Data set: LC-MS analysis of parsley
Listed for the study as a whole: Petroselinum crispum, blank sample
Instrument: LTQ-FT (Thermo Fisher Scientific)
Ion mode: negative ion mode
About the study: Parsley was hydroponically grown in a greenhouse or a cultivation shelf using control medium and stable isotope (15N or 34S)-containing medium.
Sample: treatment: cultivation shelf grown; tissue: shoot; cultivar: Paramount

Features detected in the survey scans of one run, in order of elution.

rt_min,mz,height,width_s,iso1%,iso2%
37.64,789.3191,1.1e5,37,36,-
37.64,1159.3748,8.3e4,17,67,24
37.64,1213.3853,7.4e4,15,57,27
37.64,879.3328,4.9e4,13,42,-
37.64,977.3893,3.6e4,13,38,-
37.64,923.3773,3.2e4,17,56,-
37.64,580.2250,2.9e4,15,31,-
37.64,825.3225,2.6e4,13,46,-
37.64,690.9738,2.3e4,15,-,-
37.64,651.2508,2.3e4,15,-,-
37.67,843.3297,1.2e5,19,44,12
37.67,695.6476,7.6e4,15,15,-
37.67,1155.3070,3.3e4,13,69,-
37.67,785.2513,3.0e4,26,38,-
37.67,801.3222,2.9e4,13,35,-
37.67,955.4030,2.8e4,12,47,-
37.67,1043.2254,2.6e4,14,127,-
37.67,953.4240,2.4e4,11,48,-
37.71,439.2185,1.2e5,14,17,-
37.71,899.3778,5.5e4,14,38,-
37.71,1233.3552,3.8e4,15,56,27
37.71,875.4132,3.6e4,12,31,-
37.71,775.3604,2.9e4,15,44,-
37.71,1131.3449,2.5e4,15,44,-
37.71,502.2143,2.4e4,14,-,-
37.74,877.3924,5.8e4,12,37,-
37.74,761.2878,3.3e4,27,36,-
37.78,393.1767,6.8e4,18,19,-
37.78,1089.3321,6.6e4,12,47,-
37.78,863.2981,5.1e4,24,39,10
37.78,1133.3233,4.0e4,16,45,-
37.81,719.2763,1.1e5,12,39,8
37.81,771.1986,9.6e4,16,37,8
37.81,763.2665,5.6e4,14,33,-
37.81,831.3509,3.2e4,14,40,-
37.84,829.2198,1.1e5,14,38,11
37.84,523.2035,5.1e4,24,-,-
37.87,655.2608,3.7e4,16,34,-
37.87,427.1822,3.3e4,16,-,-
37.91,759.2717,4.2e4,14,39,-
37.91,495.2084,3.8e4,21,19,-
37.91,501.1617,3.0e4,18,18,-
37.91,577.1777,2.3e4,20,-,-
37.94,531.1720,3.0e4,17,26,-
37.97,433.1716,6.3e4,17,23,-
37.97,503.1773,4.5e4,29,27,-
37.97,385.1140,3.4e4,18,-,-
38.00,435.1872,7.1e4,29,27,-
38.00,1051.2602,3.9e4,15,57,-
38.00,971.3787,2.6e4,15,59,-
38.00,599.1620,2.4e4,19,26,-
38.00,607.2610,2.4e4,42,-,-
38.06,433.2080,1.1e5,21,-,-
38.06,1159.3387,5.4e4,12,51,19
38.06,725.1340,4.2e4,14,-,-
38.06,563.1619,2.7e4,21,-,-
38.09,725.6575,1.1e5,16,-,-
38.09,873.3978,2.9e4,18,46,-
38.12,1223.3915,2.9e4,22,60,-
38.15,519.1146,1.0e5,18,29,-
38.15,1451.3240,9.4e4,14,93,40
38.15,1088.2408,8.5e4,14,106,-
38.15,1263.3661,8.0e4,16,58,31
38.15,1061.3018,3.2e4,17,52,-
38.15,613.2136,3.0e4,22,50,-
38.15,725.1803,2.7e4,18,-,-
38.15,690.9520,2.5e4,26,-,-
38.15,1187.3696,2.2e4,20,73,-
38.18,1191.4012,3.7e4,11,55,-
38.18,726.6604,2.4e4,14,-,-
38.21,1089.3322,5.0e4,17,53,14
38.21,901.3722,2.2e4,11,-,-
38.24,363.1660,8.1e4,23,19,-
38.24,315.1085,5.1e4,18,-,-
38.24,925.4508,4.3e4,15,37,-
38.24,947.2137,4.2e4,13,37,-
38.24,1031.2723,3.7e4,22,64,-
38.27,803.3919,6.9e4,15,41,-
38.27,699.2506,6.4e4,22,36,-
38.27,825.3399,5.1e4,25,34,-
38.27,1053.2758,2.7e4,16,62,-
38.27,759.2539,2.3e4,13,-,-
38.31,923.4353,3.2e4,13,34,-
38.31,573.2403,2.6e4,20,-,-
38.31,502.2144,2.5e4,20,25,-
38.34,745.3317,9.5e4,16,39,-
38.34,775.3604,8.6e4,16,42,-
38.34,937.4503,8.0e4,16,43,11
38.34,221.0490,7.1e4,11,-,-
38.34,483.2086,6.3e4,25,21,-
38.34,485.2162,2.9e4,11,-,-
38.34,614.1735,2.8e4,21,-,-
38.34,947.4343,2.6e4,14,47,-
38.34,945.4194,2.2e4,16,43,-
38.34,651.1568,2.2e4,20,-,-
38.34,761.3447,2.2e4,14,49,-
38.37,827.1891,2.5e4,12,35,-
38.37,791.3348,2.5e4,19,50,-
38.37,663.2505,2.4e4,16,36,-
38.40,477.1616,4.7e4,14,25,-
38.40,685.2746,3.7e4,14,40,-
38.43,305.1064,8.4e4,21,20,-
38.43,565.2503,5.4e4,23,31,-
38.43,549.1651,5.1e4,19,25,-
38.43,527.1628,4.9e4,15,26,-
38.45,713.3027,3.2e4,32,35,-
38.45,633.2225,3.2e4,14,30,-
38.45,432.1957,3.1e4,32,-,-
38.48,693.3155,2.9e4,12,45,-
38.48,493.1564,2.7e4,23,-,-
38.51,715.3183,5.7e4,14,37,-
38.51,655.2243,4.0e4,15,27,-
38.51,609.2586,3.0e4,17,33,-
38.51,379.1610,2.9e4,17,-,-
38.51,459.1508,2.3e4,24,-,-
38.54,719.2798,3.6e4,26,36,-
38.54,563.2347,2.4e4,15,19,-
38.57,659.2918,8.6e4,12,32,-
38.57,487.0183,3.8e4,14,15,98
38.57,563.1617,3.1e4,23,34,-
38.60,221.0490,6.7e4,13,-,-
38.60,1127.3273,2.9e4,9,60,-
38.63,1021.2662,5.9e4,13,57,15
38.63,739.3026,5.0e4,13,35,-
38.63,845.2146,2.8e4,13,58,-
38.65,411.1872,1.1e5,15,18,-
38.65,633.2435,6.4e4,13,25,-
38.65,460.1283,2.5e4,13,-,-
38.68,909.4186,4.8e4,13,41,16
38.68,355.1035,4.5e4,22,-,-
38.68,919.4025,2.7e4,13,49,-
38.68,690.9817,2.3e4,44,-,-
38.68,614.2053,2.2e4,16,-,-
38.72,499.2033,1.2e5,17,16,-
38.72,381.1765,4.7e4,7,-,-
38.75,607.2432,1.0e5,15,31,-
38.75,603.2332,2.2e4,15,-,-
38.78,885.3975,4.5e4,12,38,-
38.78,614.1891,2.3e4,23,-,-
38.81,757.2921,2.4e4,14,-,-
38.81,555.2295,2.2e4,43,-,-
38.85,893.4023,1.2e5,18,48,10
38.85,437.1666,2.8e4,19,30,-
38.85,823.3605,2.5e4,16,47,-
38.88,691.3000,1.2e5,14,33,7
38.88,448.1825,1.2e5,16,23,-
38.88,959.4342,6.1e4,19,46,-
38.88,385.1869,6.1e4,18,24,-
38.88,889.3923,5.5e4,18,43,39
38.88,769.1986,4.5e4,14,34,-
38.88,421.1635,4.2e4,16,20,39
38.88,817.3862,3.8e4,14,61,-
38.88,487.1457,3.7e4,25,29,-
38.88,913.3199,3.3e4,14,48,-
38.88,507.2005,3.3e4,23,-,-
38.88,969.4197,2.4e4,19,43,-
38.88,1029.3679,2.3e4,25,-,-
38.88,833.3452,2.2e4,14,55,-
38.91,1157.3589,8.1e4,14,54,21
38.91,917.3298,7.5e4,14,49,-
38.91,461.2028,5.9e4,19,26,-
38.91,813.3766,5.1e4,14,37,-
38.91,993.3468,2.3e4,14,41,-
38.91,709.1653,2.2e4,21,-,-
38.91,444.1724,2.2e4,19,-,-
38.91,869.3668,2.2e4,18,47,-
38.91,687.2901,2.2e4,16,53,-
38.94,1193.3800,4.8e4,17,58,22
38.98,703.3026,6.4e4,17,29,-
39.04,649.2347,3.7e4,25,32,-
39.04,1017.2741,3.7e4,11,49,25
39.04,857.2000,2.6e4,15,38,-
39.04,449.1668,2.4e4,25,-,-
39.07,353.1817,5.8e4,15,16,-
39.07,811.1938,4.1e4,19,45,-
39.07,783.3293,3.2e4,33,-,-
39.09,607.2610,2.6e4,29,42,-
39.09,439.1821,2.5e4,33,26,-
39.12,995.4559,2.9e4,23,45,-
39.12,537.2189,2.4e4,14,29,-
39.16,523.2035,9.9e4,31,23,-
39.16,391.1610,6.9e4,57,-,-
39.16,819.3504,5.8e4,19,41,12
39.16,667.2817,2.8e4,23,32,-
39.20,541.2501,5.4e4,14,23,-
39.20,277.1293,2.2e4,23,-,-
39.24,643.2452,5.6e4,18,32,-
39.24,629.2083,2.3e4,16,-,-
39.24,1047.2854,2.2e4,14,60,-
39.27,681.1672,3.9e4,19,34,-
39.27,655.2454,3.2e4,18,32,-
39.27,523.1672,2.2e4,22,22,-
39.30,517.1386,8.3e4,22,28,-
39.30,379.1974,6.9e4,16,15,-
39.33,401.0726,3.3e4,16,21,-
39.36,503.1771,9.6e4,21,30,-
39.40,695.2189,1.0e5,21,34,-
39.40,709.3287,2.4e4,13,29,-
39.40,593.2815,2.3e4,17,27,-
39.43,529.1200,5.1e4,28,26,-
